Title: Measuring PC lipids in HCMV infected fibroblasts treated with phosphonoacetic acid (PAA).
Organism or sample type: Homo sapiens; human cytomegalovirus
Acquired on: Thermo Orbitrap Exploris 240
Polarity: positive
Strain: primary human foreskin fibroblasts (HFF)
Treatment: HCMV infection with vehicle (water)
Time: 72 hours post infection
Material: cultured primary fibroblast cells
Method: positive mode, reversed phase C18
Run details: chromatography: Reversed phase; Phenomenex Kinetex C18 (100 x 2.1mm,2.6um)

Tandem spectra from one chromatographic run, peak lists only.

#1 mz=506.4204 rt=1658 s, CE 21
| m/z | rel. int. |
|---|---|
| 88.1121 | 92 |
| 88.9493 | 62 |
| 102.1279 | 100 |
| 142.0799 | 62 |
| 250.8057 | 64 |
| 271.2235 | 62 |
| 307.9278 | 58 |
| 337.9468 | 60 |
| 479.7745 | 68 |
| 480.4810 | 70 |

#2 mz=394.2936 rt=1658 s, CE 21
| m/z | rel. int. |
|---|---|
| 71.0854 | 60 |
| 149.0234 | 91 |
| 150.0266 | 82 |
| 151.0286 | 82 |
| 165.8446 | 57 |
| 169.0930 | 61 |
| 191.8560 | 69 |
| 209.1171 | 100 |
| 278.9482 | 59 |
| 281.1660 | 80 |

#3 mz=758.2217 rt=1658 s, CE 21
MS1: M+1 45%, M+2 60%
| m/z | rel. int. |
|---|---|
| 184.0733 | 11 |
| 281.0507 | 12 |
| 299.0621 | 24 |
| 341.0172 | 9 |
| 355.0700 | 12 |
| 359.0286 | 13 |
| 415.0366 | 15 |
| 429.0900 | 13 |
| 503.1059 | 13 |
| 758.2214 | 100 |

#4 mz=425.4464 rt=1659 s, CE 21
| m/z | rel. int. |
|---|---|
| 64.9774 | 14 |
| 81.0158 | 11 |
| 90.9769 | 13 |
| 147.1308 | 12 |
| 148.1797 | 11 |
| 153.8108 | 11 |
| 158.9640 | 100 |
| 288.9218 | 15 |
| 366.3725 | 19 |
| 369.2787 | 28 |

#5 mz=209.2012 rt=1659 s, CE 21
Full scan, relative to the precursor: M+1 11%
| m/z | rel. int. |
|---|---|
| 149.0233 | 6 |
| 167.0336 | 1 |
| 209.2011 | 100 |

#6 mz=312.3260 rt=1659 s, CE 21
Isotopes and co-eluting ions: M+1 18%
| m/z | rel. int. |
|---|---|
| 53.9301 | 2 |
| 56.0056 | 2 |
| 61.9141 | 2 |
| 61.9196 | 2 |
| 63.9095 | 2 |
| 66.0493 | 2 |
| 260.8608 | 2 |
| 296.0586 | 2 |
| 312.3260 | 100 |

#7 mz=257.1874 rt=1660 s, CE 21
| m/z | rel. int. |
|---|---|
| 82.8732 | 2 |
| 110.0075 | 2 |
| 147.1951 | 2 |
| 195.0123 | 4 |
| 196.0053 | 3 |
| 202.0656 | 3 |
| 220.2653 | 2 |
| 241.1389 | 2 |
| 257.1878 | 100 |

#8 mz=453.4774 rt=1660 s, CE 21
| m/z | rel. int. |
|---|---|
| 56.0764 | 43 |
| 60.0808 | 100 |
| 80.0905 | 47 |
| 88.1119 | 58 |
| 88.9015 | 45 |
| 100.0811 | 45 |
| 109.9943 | 44 |
| 229.1317 | 50 |
| 275.7578 | 44 |

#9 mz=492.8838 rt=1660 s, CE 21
| m/z | rel. int. |
|---|---|
| 56.0787 | 1 |
| 85.1013 | 4 |
| 102.1277 | 100 |
| 103.1311 | 3 |
| 119.8497 | 1 |
| 149.8516 | 1 |
| 163.9411 | 1 |
| 192.8689 | 2 |
| 330.1630 | 1 |
| 441.7241 | 1 |

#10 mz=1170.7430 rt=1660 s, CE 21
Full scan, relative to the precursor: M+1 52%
| m/z | rel. int. |
|---|---|
| 237.1118 | 54 |
| 293.1751 | 56 |
| 731.4184 | 8 |
| 763.4033 | 9 |
| 819.4671 | 15 |
| 875.5305 | 10 |
| 929.4667 | 7 |
| 985.5308 | 17 |
| 1153.7197 | 15 |
| 1170.7421 | 100 |

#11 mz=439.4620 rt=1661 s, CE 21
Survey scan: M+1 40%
| m/z | rel. int. |
|---|---|
| 61.9885 | 83 |
| 74.0965 | 100 |
| 102.1336 | 76 |
| 359.2908 | 77 |
| 379.0678 | 69 |
| 430.7697 | 81 |

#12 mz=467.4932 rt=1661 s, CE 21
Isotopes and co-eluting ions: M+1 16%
| m/z | rel. int. |
|---|---|
| 55.8925 | 87 |
| 74.0394 | 90 |
| 133.8883 | 98 |
| 249.7831 | 92 |
| 256.1672 | 94 |
| 257.8867 | 100 |
| 293.9361 | 87 |

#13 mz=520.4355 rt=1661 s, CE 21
| m/z | rel. int. |
|---|---|
| 60.0293 | 20 |
| 102.1278 | 100 |
| 324.6710 | 22 |
| 453.3745 | 21 |
| 503.3018 | 32 |

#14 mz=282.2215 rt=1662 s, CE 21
| m/z | rel. int. |
|---|---|
| 142.1182 | 5 |
| 282.2216 | 100 |

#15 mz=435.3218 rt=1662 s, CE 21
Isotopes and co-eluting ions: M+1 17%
| m/z | rel. int. |
|---|---|
| 71.0769 | 93 |
| 73.0744 | 81 |
| 83.9600 | 88 |
| 107.0114 | 98 |
| 127.1121 | 94 |
| 153.8676 | 97 |
| 280.7514 | 100 |
| 285.2410 | 86 |
| 289.7126 | 91 |

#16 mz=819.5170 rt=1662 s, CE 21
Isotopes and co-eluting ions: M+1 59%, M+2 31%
| m/z | rel. int. |
|---|---|
| 99.1266 | 98 |
| 152.0926 | 98 |
| 165.2302 | 100 |
| 261.3998 | 88 |
| 455.4622 | 87 |

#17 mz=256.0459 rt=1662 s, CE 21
| m/z | rel. int. |
|---|---|
| 88.0756 | 8 |
| 102.0913 | 8 |
| 194.0092 | 56 |
| 256.0459 | 100 |

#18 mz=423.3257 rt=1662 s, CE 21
| m/z | rel. int. |
|---|---|
| 123.9783 | 3 |
| 172.1097 | 3 |
| 226.7618 | 3 |
| 251.7304 | 2 |
| 423.3255 | 100 |

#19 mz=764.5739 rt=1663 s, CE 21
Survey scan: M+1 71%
| m/z | rel. int. |
|---|---|
| 102.1276 | 100 |
| 104.9312 | 6 |
| 158.9641 | 13 |
| 206.8831 | 6 |
| 243.1948 | 6 |
| 306.9893 | 7 |
| 376.0328 | 6 |
| 492.8824 | 11 |
| 578.8085 | 6 |
| 764.5759 | 40 |

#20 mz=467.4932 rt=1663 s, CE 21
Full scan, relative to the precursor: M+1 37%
| m/z | rel. int. |
|---|---|
| 98.1368 | 64 |
| 148.1058 | 76 |
| 254.8914 | 63 |
| 277.2629 | 65 |
| 283.1752 | 100 |
| 332.0559 | 71 |
| 420.1078 | 73 |
| 439.2583 | 66 |
| 458.4753 | 72 |
| 462.7934 | 78 |

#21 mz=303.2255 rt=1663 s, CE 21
| m/z | rel. int. |
|---|---|
| 102.1278 | 100 |
| 109.0818 | 11 |
| 116.1377 | 14 |
| 121.0576 | 11 |
| 157.0985 | 12 |
| 167.1158 | 13 |
| 202.0656 | 20 |

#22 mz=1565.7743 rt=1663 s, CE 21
| m/z | rel. int. |
|---|---|
| 203.0858 | 100 |
| 203.7596 | 27 |
| 227.9438 | 23 |
| 251.1207 | 21 |
| 376.3271 | 21 |
| 624.7438 | 27 |

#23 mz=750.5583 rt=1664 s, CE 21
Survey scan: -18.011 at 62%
| m/z | rel. int. |
|---|---|
| 82.9507 | 8 |
| 88.1121 | 100 |
| 113.0339 | 9 |
| 115.0444 | 8 |
| 175.0268 | 10 |
| 211.8811 | 10 |
| 273.7308 | 11 |
| 459.2960 | 10 |
| 750.5623 | 52 |

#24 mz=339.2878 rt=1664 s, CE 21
| m/z | rel. int. |
|---|---|
| 203.0855 | 15 |
| 226.8320 | 3 |
| 256.2630 | 4 |
| 257.2671 | 12 |
| 314.9993 | 3 |
| 339.2881 | 100 |

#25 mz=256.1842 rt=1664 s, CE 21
| m/z | rel. int. |
|---|---|
| 102.0913 | 1 |
| 125.1071 | 1 |
| 194.0093 | 9 |
| 256.1842 | 100 |

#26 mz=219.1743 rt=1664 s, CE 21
| m/z | rel. int. |
|---|---|
| 135.1631 | 2 |
| 219.1743 | 100 |

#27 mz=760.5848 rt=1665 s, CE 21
| m/z | rel. int. |
|---|---|
| 149.0451 | 12 |
| 184.0733 | 100 |
| 225.0429 | 13 |
| 281.0512 | 13 |
| 299.0618 | 32 |
| 360.0269 | 12 |
| 361.0273 | 13 |
| 431.0876 | 15 |
| 505.1069 | 14 |
| 760.5828 | 80 |

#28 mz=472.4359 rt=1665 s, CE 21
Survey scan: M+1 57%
| m/z | rel. int. |
|---|---|
| 102.1278 | 48 |
| 150.9936 | 16 |
| 203.0850 | 100 |
| 214.1830 | 19 |

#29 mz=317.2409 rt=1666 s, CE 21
| m/z | rel. int. |
|---|---|
| 51.9982 | 20 |
| 59.0061 | 17 |
| 79.9865 | 20 |
| 102.1278 | 100 |
| 163.1218 | 20 |

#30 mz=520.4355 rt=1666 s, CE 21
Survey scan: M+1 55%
| m/z | rel. int. |
|---|---|
| 63.6935 | 50 |
| 64.1198 | 42 |
| 71.3048 | 48 |
| 102.1278 | 100 |
| 102.5576 | 42 |
| 129.3739 | 47 |
| 135.2648 | 40 |
| 329.9911 | 48 |
| 354.8686 | 42 |

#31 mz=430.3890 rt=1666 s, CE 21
| m/z | rel. int. |
|---|---|
| 60.0808 | 15 |
| 64.9775 | 7 |
| 71.8929 | 5 |
| 98.9842 | 6 |
| 158.1440 | 5 |
| 158.9640 | 100 |
| 306.6979 | 6 |
| 336.6907 | 5 |
| 360.0305 | 7 |
| 430.3893 | 15 |

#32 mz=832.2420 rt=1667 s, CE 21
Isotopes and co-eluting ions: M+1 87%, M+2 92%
| m/z | rel. int. |
|---|---|
| 158.9643 | 8 |
| 221.0848 | 9 |
| 239.0949 | 12 |
| 299.0622 | 18 |
| 355.0699 | 56 |
| 359.0309 | 8 |
| 413.2671 | 17 |
| 415.0408 | 9 |
| 441.2984 | 9 |
| 832.2384 | 100 |

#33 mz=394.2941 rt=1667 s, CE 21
| m/z | rel. int. |
|---|---|
| 76.8797 | 48 |
| 128.8356 | 47 |
| 149.0239 | 46 |
| 154.8952 | 44 |
| 174.0409 | 44 |
| 178.0898 | 43 |
| 241.1881 | 44 |
| 394.2983 | 100 |

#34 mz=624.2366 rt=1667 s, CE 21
| m/z | rel. int. |
|---|---|
| 88.1121 | 67 |
| 221.0850 | 47 |
| 227.1766 | 39 |
| 295.1038 | 83 |
| 313.2418 | 47 |
| 624.2365 | 100 |

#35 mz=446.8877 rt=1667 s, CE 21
| m/z | rel. int. |
|---|---|
| 93.9008 | 46 |
| 149.0234 | 74 |
| 174.9381 | 100 |
| 221.2003 | 44 |
| 268.2011 | 46 |
| 271.7884 | 50 |
| 329.0856 | 52 |
| 342.7589 | 52 |
| 407.2047 | 47 |
| 409.0249 | 42 |

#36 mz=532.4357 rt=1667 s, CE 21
| m/z | rel. int. |
|---|---|
| 142.1230 | 100 |
| 142.8177 | 51 |
| 231.8054 | 53 |
| 259.2368 | 59 |
| 369.4103 | 50 |
| 426.9188 | 59 |
| 515.5613 | 56 |

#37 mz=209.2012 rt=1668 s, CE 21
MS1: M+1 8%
| m/z | rel. int. |
|---|---|
| 149.0232 | 5 |
| 167.0338 | 1 |
| 209.2011 | 100 |

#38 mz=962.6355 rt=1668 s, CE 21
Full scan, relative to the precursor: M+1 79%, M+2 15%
| m/z | rel. int. |
|---|---|
| 219.1743 | 7 |
| 443.1693 | 45 |
| 499.2326 | 13 |
| 555.2939 | 12 |
| 563.2255 | 9 |
| 591.2217 | 15 |
| 609.2322 | 43 |
| 665.2955 | 8 |
| 667.4172 | 3 |
| 962.6344 | 100 |

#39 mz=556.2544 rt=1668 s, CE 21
| m/z | rel. int. |
|---|---|
| 68.9821 | 20 |
| 99.9040 | 18 |
| 149.0232 | 54 |
| 167.9933 | 31 |
| 184.8088 | 21 |
| 210.9082 | 18 |
| 278.1037 | 93 |
| 295.1434 | 19 |
| 556.2529 | 100 |

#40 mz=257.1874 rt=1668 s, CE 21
| m/z | rel. int. |
|---|---|
| 100.9778 | 2 |
| 147.8583 | 2 |
| 180.1172 | 2 |
| 195.0124 | 8 |
| 196.0051 | 4 |
| 257.1877 | 100 |

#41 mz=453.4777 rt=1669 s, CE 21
| m/z | rel. int. |
|---|---|
| 60.0807 | 74 |
| 75.0142 | 77 |
| 99.9238 | 86 |
| 203.1422 | 94 |
| 234.1822 | 80 |
| 326.2251 | 87 |
| 386.8824 | 100 |

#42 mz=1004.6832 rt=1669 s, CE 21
| m/z | rel. int. |
|---|---|
| 156.9415 | 9 |
| 227.9094 | 10 |
| 374.9590 | 9 |
| 379.7291 | 9 |
| 409.0074 | 11 |
| 495.7117 | 9 |
| 590.9494 | 10 |
| 745.6405 | 9 |
| 1004.6794 | 100 |

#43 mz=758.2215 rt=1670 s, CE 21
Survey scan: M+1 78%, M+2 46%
| m/z | rel. int. |
|---|---|
| 225.0431 | 7 |
| 239.0951 | 7 |
| 281.0516 | 10 |
| 299.0614 | 30 |
| 355.0704 | 10 |
| 359.0293 | 18 |
| 415.0358 | 13 |
| 429.0872 | 14 |
| 503.1077 | 11 |
| 758.2220 | 100 |

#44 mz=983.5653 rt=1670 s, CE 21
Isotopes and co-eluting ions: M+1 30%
| m/z | rel. int. |
|---|---|
| 109.0098 | 3 |
| 274.9688 | 3 |
| 284.7560 | 3 |
| 398.1191 | 3 |
| 430.2306 | 3 |
| 490.2688 | 3 |
| 498.6834 | 3 |
| 846.7266 | 3 |
| 983.5630 | 100 |

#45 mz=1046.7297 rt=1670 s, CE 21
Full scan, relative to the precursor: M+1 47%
| m/z | rel. int. |
|---|---|
| 133.0122 | 12 |
| 145.0485 | 14 |
| 193.0169 | 12 |
| 441.3841 | 13 |
| 1046.7310 | 100 |

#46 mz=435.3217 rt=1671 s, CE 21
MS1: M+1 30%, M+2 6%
| m/z | rel. int. |
|---|---|
| 64.0530 | 96 |
| 98.9140 | 87 |
| 196.1010 | 79 |
| 240.7324 | 100 |

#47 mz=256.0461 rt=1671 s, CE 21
| m/z | rel. int. |
|---|---|
| 125.1075 | 6 |
| 194.0093 | 57 |
| 256.0459 | 100 |

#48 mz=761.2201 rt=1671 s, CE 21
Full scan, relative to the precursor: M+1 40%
| m/z | rel. int. |
|---|---|
| 85.9268 | 8 |
| 135.9116 | 10 |
| 184.0733 | 86 |
| 355.0696 | 15 |
| 416.0377 | 10 |
| 432.0921 | 9 |
| 438.9829 | 10 |
| 681.6882 | 9 |
| 717.8253 | 10 |
| 761.2197 | 100 |

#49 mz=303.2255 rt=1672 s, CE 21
| m/z | rel. int. |
|---|---|
| 102.1277 | 100 |
| 186.8724 | 18 |
| 190.8125 | 24 |
| 222.7927 | 18 |

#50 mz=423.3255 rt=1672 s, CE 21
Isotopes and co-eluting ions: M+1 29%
| m/z | rel. int. |
|---|---|
| 60.8902 | 3 |
| 88.9156 | 2 |
| 93.9038 | 3 |
| 123.9735 | 2 |
| 136.0325 | 3 |
| 250.2440 | 3 |
| 408.3844 | 3 |
| 423.3257 | 100 |

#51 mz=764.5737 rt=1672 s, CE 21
| m/z | rel. int. |
|---|---|
| 102.1277 | 100 |
| 158.9628 | 14 |
| 313.2746 | 13 |
| 346.3205 | 13 |
| 379.0500 | 11 |
| 492.8823 | 19 |
| 640.7437 | 14 |
| 649.3286 | 14 |
| 764.5750 | 24 |

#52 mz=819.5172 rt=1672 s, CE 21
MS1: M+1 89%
| m/z | rel. int. |
|---|---|
| 154.9657 | 16 |
| 158.0652 | 18 |
| 203.0850 | 100 |
| 251.8971 | 19 |
| 415.3201 | 18 |
| 493.2412 | 18 |
| 506.3741 | 19 |

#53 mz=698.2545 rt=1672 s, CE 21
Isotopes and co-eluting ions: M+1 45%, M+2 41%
| m/z | rel. int. |
|---|---|
| 94.9896 | 77 |
| 201.1963 | 100 |
| 221.0837 | 98 |
| 258.2022 | 78 |
| 301.9283 | 83 |
| 348.9435 | 88 |
| 471.3549 | 76 |
| 629.1575 | 81 |

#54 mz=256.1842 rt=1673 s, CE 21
| m/z | rel. int. |
|---|---|
| 125.1074 | 1 |
| 194.0093 | 8 |
| 256.1842 | 100 |

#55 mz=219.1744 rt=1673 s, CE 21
| m/z | rel. int. |
|---|---|
| 77.9130 | 3 |
| 91.0357 | 2 |
| 190.9016 | 3 |
| 219.1742 | 100 |

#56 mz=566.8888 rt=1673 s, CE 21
| m/z | rel. int. |
|---|---|
| 70.0370 | 51 |
| 95.9873 | 37 |
| 158.9636 | 100 |
| 298.0046 | 49 |
| 317.6573 | 39 |
| 430.8531 | 45 |
| 472.3635 | 41 |

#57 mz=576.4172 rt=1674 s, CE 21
| m/z | rel. int. |
|---|---|
| 67.0618 | 58 |
| 88.1123 | 100 |
| 150.0827 | 61 |
| 221.8158 | 63 |

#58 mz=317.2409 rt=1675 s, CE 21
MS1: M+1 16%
| m/z | rel. int. |
|---|---|
| 55.0577 | 16 |
| 84.9910 | 17 |
| 102.1277 | 100 |
| 115.0940 | 16 |

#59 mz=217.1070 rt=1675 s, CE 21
| m/z | rel. int. |
|---|---|
| 51.9639 | 8 |
| 80.9478 | 8 |
| 112.0548 | 6 |
| 119.1092 | 7 |
| 155.0702 | 12 |
| 173.0813 | 20 |
| 180.0156 | 6 |
| 199.1889 | 11 |
| 204.0467 | 6 |
| 217.1060 | 100 |

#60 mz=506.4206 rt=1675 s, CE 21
| m/z | rel. int. |
|---|---|
| 57.9750 | 100 |
| 61.0544 | 98 |
| 101.0847 | 91 |
| 204.9901 | 93 |
| 490.6876 | 97 |

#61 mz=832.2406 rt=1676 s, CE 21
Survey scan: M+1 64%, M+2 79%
| m/z | rel. int. |
|---|---|
| 156.8782 | 27 |
| 196.7702 | 26 |
| 281.0518 | 27 |
| 299.0629 | 43 |
| 300.0617 | 26 |
| 355.0704 | 100 |
| 356.0702 | 73 |
| 611.2913 | 26 |
| 665.5499 | 27 |
| 722.1189 | 26 |

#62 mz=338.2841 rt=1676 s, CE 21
| m/z | rel. int. |
|---|---|
| 56.9577 | 4 |
| 125.9739 | 4 |
| 256.2629 | 27 |
| 303.3045 | 5 |
| 321.3151 | 5 |
| 330.9394 | 4 |
| 338.2845 | 100 |

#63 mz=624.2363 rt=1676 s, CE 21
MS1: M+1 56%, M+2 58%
| m/z | rel. int. |
|---|---|
| 69.0624 | 44 |
| 198.0441 | 41 |
| 239.0951 | 58 |
| 295.1036 | 77 |
| 369.1195 | 60 |
| 460.1490 | 43 |
| 565.5640 | 41 |
| 624.2370 | 100 |

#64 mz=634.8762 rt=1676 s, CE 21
| m/z | rel. int. |
|---|---|
| 75.1098 | 96 |
| 127.0296 | 83 |
| 154.9387 | 85 |
| 219.1599 | 90 |
| 531.0128 | 100 |

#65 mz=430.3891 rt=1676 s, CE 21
| m/z | rel. int. |
|---|---|
| 58.0585 | 8 |
| 98.9844 | 10 |
| 135.0942 | 8 |
| 158.9640 | 100 |
| 185.9555 | 8 |
| 222.2636 | 11 |
| 400.2032 | 10 |

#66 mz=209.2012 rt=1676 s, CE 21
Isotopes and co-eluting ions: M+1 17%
| m/z | rel. int. |
|---|---|
| 55.0535 | 1 |
| 55.9271 | 1 |
| 57.9927 | 1 |
| 59.0132 | 1 |
| 71.0076 | 1 |
| 82.9503 | 1 |
| 149.0231 | 4 |
| 209.2011 | 100 |

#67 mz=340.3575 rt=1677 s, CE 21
| m/z | rel. int. |
|---|---|
| 60.8870 | 8 |
| 85.0630 | 8 |
| 189.0152 | 7 |
| 233.0717 | 8 |
| 340.3572 | 100 |

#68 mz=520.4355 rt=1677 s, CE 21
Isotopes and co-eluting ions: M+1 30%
| m/z | rel. int. |
|---|---|
| 77.0578 | 100 |
| 86.9927 | 91 |
| 96.9078 | 80 |
| 193.1422 | 77 |
| 195.9166 | 73 |
| 223.8023 | 72 |
| 285.1755 | 84 |
| 344.0373 | 81 |

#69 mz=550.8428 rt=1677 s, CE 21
| m/z | rel. int. |
|---|---|
| 80.9479 | 100 |
| 86.0221 | 52 |
| 296.7576 | 47 |
| 415.0587 | 51 |
| 437.2935 | 50 |
| 466.3520 | 49 |
| 482.4856 | 53 |
| 550.8459 | 72 |

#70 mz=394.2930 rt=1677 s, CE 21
| m/z | rel. int. |
|---|---|
| 209.1166 | 77 |
| 220.1661 | 67 |
| 297.7269 | 62 |
| 366.2554 | 64 |
| 394.2982 | 100 |

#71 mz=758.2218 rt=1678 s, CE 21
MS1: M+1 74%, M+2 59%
| m/z | rel. int. |
|---|---|
| 149.0449 | 9 |
| 203.0851 | 14 |
| 281.0509 | 13 |
| 299.0620 | 29 |
| 355.0696 | 10 |
| 359.0291 | 18 |
| 415.0361 | 16 |
| 429.0879 | 17 |
| 503.1104 | 12 |
| 758.2209 | 100 |

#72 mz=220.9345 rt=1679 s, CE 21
| m/z | rel. int. |
|---|---|
| 90.9766 | 100 |
| 202.1320 | 23 |
| 220.9349 | 32 |

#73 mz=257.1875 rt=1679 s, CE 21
| m/z | rel. int. |
|---|---|
| 69.9555 | 5 |
| 195.0125 | 12 |
| 215.0757 | 5 |
| 237.8036 | 4 |
| 251.7167 | 4 |
| 257.1875 | 100 |

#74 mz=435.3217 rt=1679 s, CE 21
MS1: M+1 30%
| m/z | rel. int. |
|---|---|
| 54.0076 | 88 |
| 57.9152 | 88 |
| 155.1913 | 88 |
| 161.1113 | 94 |
| 232.2511 | 81 |
| 233.7624 | 100 |
| 247.8604 | 74 |
| 409.3533 | 90 |

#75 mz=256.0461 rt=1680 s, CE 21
| m/z | rel. int. |
|---|---|
| 88.0759 | 7 |
| 194.0093 | 70 |
| 203.0849 | 19 |
| 256.0459 | 100 |

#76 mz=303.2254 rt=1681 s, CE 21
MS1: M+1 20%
| m/z | rel. int. |
|---|---|
| 57.0388 | 17 |
| 102.1278 | 60 |
| 122.1272 | 16 |
| 157.0102 | 15 |
| 202.0657 | 23 |
| 203.0860 | 100 |
| 253.2703 | 16 |
| 272.9518 | 16 |

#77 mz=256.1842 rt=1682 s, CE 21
| m/z | rel. int. |
|---|---|
| 88.0757 | 1 |
| 194.0093 | 11 |
| 256.1842 | 100 |

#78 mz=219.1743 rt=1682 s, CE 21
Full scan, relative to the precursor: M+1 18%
| m/z | rel. int. |
|---|---|
| 88.9569 | 3 |
| 102.0112 | 4 |
| 108.9077 | 4 |
| 141.9039 | 5 |
| 202.0126 | 4 |
| 219.1743 | 100 |

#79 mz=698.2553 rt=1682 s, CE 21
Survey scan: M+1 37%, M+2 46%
| m/z | rel. int. |
|---|---|
| 83.9051 | 40 |
| 85.8679 | 30 |
| 119.9711 | 30 |
| 221.0846 | 66 |
| 239.0954 | 70 |
| 295.1037 | 41 |
| 345.0626 | 31 |
| 369.1225 | 51 |
| 414.3702 | 30 |
| 698.2557 | 100 |

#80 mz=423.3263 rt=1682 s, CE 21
| m/z | rel. int. |
|---|---|
| 72.8849 | 21 |
| 153.9173 | 21 |
| 173.1688 | 18 |
| 202.0886 | 35 |
| 247.8224 | 18 |
| 263.1208 | 20 |
| 423.3248 | 100 |

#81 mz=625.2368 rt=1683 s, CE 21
| m/z | rel. int. |
|---|---|
| 70.2725 | 48 |
| 89.7958 | 56 |
| 105.0114 | 49 |
| 110.7563 | 54 |
| 452.5580 | 49 |
| 625.2385 | 100 |

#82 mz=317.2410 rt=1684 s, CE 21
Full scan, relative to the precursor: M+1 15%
| m/z | rel. int. |
|---|---|
| 61.9246 | 21 |
| 87.1232 | 21 |
| 102.1278 | 100 |
| 118.9130 | 19 |
| 288.0211 | 21 |

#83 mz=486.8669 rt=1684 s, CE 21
| m/z | rel. int. |
|---|---|
| 67.0872 | 75 |
| 70.0503 | 89 |
| 83.0852 | 78 |
| 106.9801 | 100 |
| 221.9686 | 89 |
| 334.0652 | 82 |
| 348.8384 | 85 |

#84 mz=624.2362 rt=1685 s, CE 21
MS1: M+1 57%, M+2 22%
| m/z | rel. int. |
|---|---|
| 92.0543 | 34 |
| 98.0556 | 36 |
| 221.0848 | 42 |
| 323.9567 | 38 |
| 372.4389 | 36 |
| 457.7079 | 35 |
| 478.2294 | 36 |
| 499.6067 | 38 |
| 588.5618 | 34 |
| 624.2347 | 100 |

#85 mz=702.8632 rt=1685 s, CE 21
| m/z | rel. int. |
|---|---|
| 82.6522 | 17 |
| 86.1818 | 21 |
| 103.3514 | 16 |
| 107.9236 | 16 |
| 108.3713 | 18 |
| 119.5444 | 17 |
| 203.0852 | 100 |
| 205.5705 | 16 |
| 362.3163 | 19 |

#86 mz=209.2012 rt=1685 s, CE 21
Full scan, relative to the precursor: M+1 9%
| m/z | rel. int. |
|---|---|
| 77.8779 | 1 |
| 84.9492 | 1 |
| 149.0231 | 4 |
| 153.1839 | 1 |
| 209.2012 | 100 |

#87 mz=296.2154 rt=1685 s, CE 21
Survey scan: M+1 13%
| m/z | rel. int. |
|---|---|
| 72.9429 | 4 |
| 90.9768 | 11 |
| 125.1073 | 14 |
| 191.9413 | 3 |
| 203.0851 | 23 |
| 207.1856 | 51 |
| 242.7840 | 3 |
| 296.2153 | 100 |

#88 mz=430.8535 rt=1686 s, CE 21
| m/z | rel. int. |
|---|---|
| 98.9842 | 17 |
| 158.9639 | 100 |
| 202.0778 | 67 |
| 203.0851 | 18 |
| 213.2326 | 16 |
| 297.1424 | 14 |
| 323.0265 | 13 |
| 332.2719 | 13 |
| 416.7550 | 14 |
| 430.8544 | 23 |

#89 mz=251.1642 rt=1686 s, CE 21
| m/z | rel. int. |
|---|---|
| 59.0233 | 12 |
| 67.8884 | 13 |
| 78.9846 | 13 |
| 113.1256 | 12 |
| 143.0529 | 12 |
| 202.0779 | 58 |
| 251.1634 | 100 |

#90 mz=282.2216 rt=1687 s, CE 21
| m/z | rel. int. |
|---|---|
| 83.0854 | 12 |
| 87.1162 | 13 |
| 90.9766 | 18 |
| 188.1596 | 12 |
| 202.0776 | 75 |
| 265.7962 | 12 |
| 282.2217 | 100 |

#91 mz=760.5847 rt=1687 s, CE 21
| m/z | rel. int. |
|---|---|
| 149.0450 | 30 |
| 184.0735 | 84 |
| 202.0782 | 100 |
| 281.0511 | 49 |
| 299.0618 | 79 |
| 301.0597 | 55 |
| 355.0688 | 27 |
| 359.0278 | 30 |
| 430.0891 | 28 |
| 760.5881 | 70 |

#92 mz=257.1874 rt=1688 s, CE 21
| m/z | rel. int. |
|---|---|
| 65.8872 | 6 |
| 101.9085 | 7 |
| 155.0424 | 7 |
| 156.0457 | 7 |
| 196.9613 | 7 |
| 202.0773 | 43 |
| 257.1875 | 100 |

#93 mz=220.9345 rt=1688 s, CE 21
| m/z | rel. int. |
|---|---|
| 56.9414 | 19 |
| 90.9766 | 42 |
| 159.0411 | 17 |
| 202.0670 | 23 |
| 202.0774 | 100 |

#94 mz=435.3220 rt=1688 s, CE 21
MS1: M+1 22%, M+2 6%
| m/z | rel. int. |
|---|---|
| 203.0852 | 100 |
| 261.8244 | 12 |
| 371.3071 | 14 |
| 421.0537 | 12 |

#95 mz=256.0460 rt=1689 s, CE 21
| m/z | rel. int. |
|---|---|
| 116.9714 | 5 |
| 194.0092 | 59 |
| 217.1968 | 6 |
| 256.0461 | 100 |

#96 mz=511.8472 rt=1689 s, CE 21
| m/z | rel. int. |
|---|---|
| 195.1039 | 76 |
| 195.8493 | 100 |
| 273.2651 | 73 |
| 309.8766 | 74 |

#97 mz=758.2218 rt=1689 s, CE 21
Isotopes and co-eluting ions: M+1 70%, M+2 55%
| m/z | rel. int. |
|---|---|
| 149.0446 | 8 |
| 239.0944 | 7 |
| 281.0508 | 10 |
| 299.0618 | 34 |
| 355.0706 | 12 |
| 359.0283 | 15 |
| 415.0352 | 13 |
| 429.0888 | 12 |
| 503.1078 | 11 |
| 758.2211 | 100 |

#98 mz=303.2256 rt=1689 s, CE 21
| m/z | rel. int. |
|---|---|
| 58.9308 | 15 |
| 80.0806 | 17 |
| 102.1278 | 100 |
| 110.9388 | 15 |
| 132.9867 | 15 |
| 203.0710 | 16 |

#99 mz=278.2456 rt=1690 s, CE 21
| m/z | rel. int. |
|---|---|
| 59.0372 | 19 |
| 90.9766 | 35 |
| 139.9653 | 26 |
| 149.0233 | 100 |
| 167.0338 | 25 |
| 278.2456 | 37 |

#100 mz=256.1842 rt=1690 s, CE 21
| m/z | rel. int. |
|---|---|
| 97.8651 | 1 |
| 194.0094 | 14 |
| 203.0860 | 7 |
| 256.1842 | 100 |
